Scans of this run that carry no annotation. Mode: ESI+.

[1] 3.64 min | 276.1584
114.103 [33], 115.053 [31], 131.129 [34], 157.110 [57], 207.079 [38], 219.082 [53], 235.074 [54], 247.077 [54], 263.070 [100], 265.085 [90]

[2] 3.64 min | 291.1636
110.066 [39], 114.101 [44], 157.107 [52], 235.077 [72], 263.070 [40], 265.080 [43], 267.106 [76], 275.142 [52], 277.086 [45], 278.054 [100]

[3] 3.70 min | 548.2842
129.102 [71], 159.091 [69], 173.129 [73], 183.151 [60], 188.074 [77], 199.180 [99], 201.124 [67], 215.140 [76], 244.167 [64], 325.184 [100]

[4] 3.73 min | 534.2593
110.072 [24], 120.081 [34], 136.078 [22], 171.110 [23], 187.107 [39], 201.123 [100], 207.080 [23], 217.098 [18], 229.117 [27], 251.091 [31]

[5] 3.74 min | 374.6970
120.081 [70], 129.102 [92], 136.039 [27], 139.049 [16], 157.059 [17], 172.060 [18], 181.060 [36], 186.090 [22], 217.083 [33], 229.154 [100]

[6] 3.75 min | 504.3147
110.071 [32], 133.085 [100], 147.078 [45], 177.110 [36], 201.123 [61], 217.129 [46], 229.119 [42], 251.089 [29], 294.142 [38], 391.194 [34]

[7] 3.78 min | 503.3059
133.085 [100], 143.118 [31], 171.113 [36], 173.128 [31], 177.111 [42], 188.070 [29], 201.122 [68], 215.137 [27], 217.135 [38], 251.091 [38]

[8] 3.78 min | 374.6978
102.054 [30], 120.080 [46], 129.102 [78], 130.064 [21], 136.038 [18], 154.048 [18], 157.061 [26], 181.060 [35], 217.081 [40], 229.153 [100]

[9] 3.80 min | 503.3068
120.078 [47], 129.101 [72], 132.105 [48], 133.086 [55], 159.091 [48], 201.120 [80], 215.137 [82], 229.117 [55], 230.141 [77], 263.139 [100]

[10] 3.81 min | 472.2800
110.071 [46], 120.081 [35], 134.061 [34], 136.076 [36], 197.126 [39], 200.127 [32], 206.118 [100], 236.127 [92], 296.073 [72], 472.275 [52]

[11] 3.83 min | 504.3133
110.072 [68], 120.080 [43], 129.102 [68], 136.075 [50], 159.092 [45], 201.122 [42], 230.138 [48], 263.138 [100], 263.171 [59], 279.136 [67]

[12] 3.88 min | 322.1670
105.069 [30], 119.086 [24], 120.081 [19], 121.099 [44], 123.119 [20], 136.075 [19], 147.116 [100], 153.128 [23], 165.127 [37], 183.143 [25]

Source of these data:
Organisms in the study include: Homo sapiens, Rattus norvegicus
Instrument: maXis
Preparation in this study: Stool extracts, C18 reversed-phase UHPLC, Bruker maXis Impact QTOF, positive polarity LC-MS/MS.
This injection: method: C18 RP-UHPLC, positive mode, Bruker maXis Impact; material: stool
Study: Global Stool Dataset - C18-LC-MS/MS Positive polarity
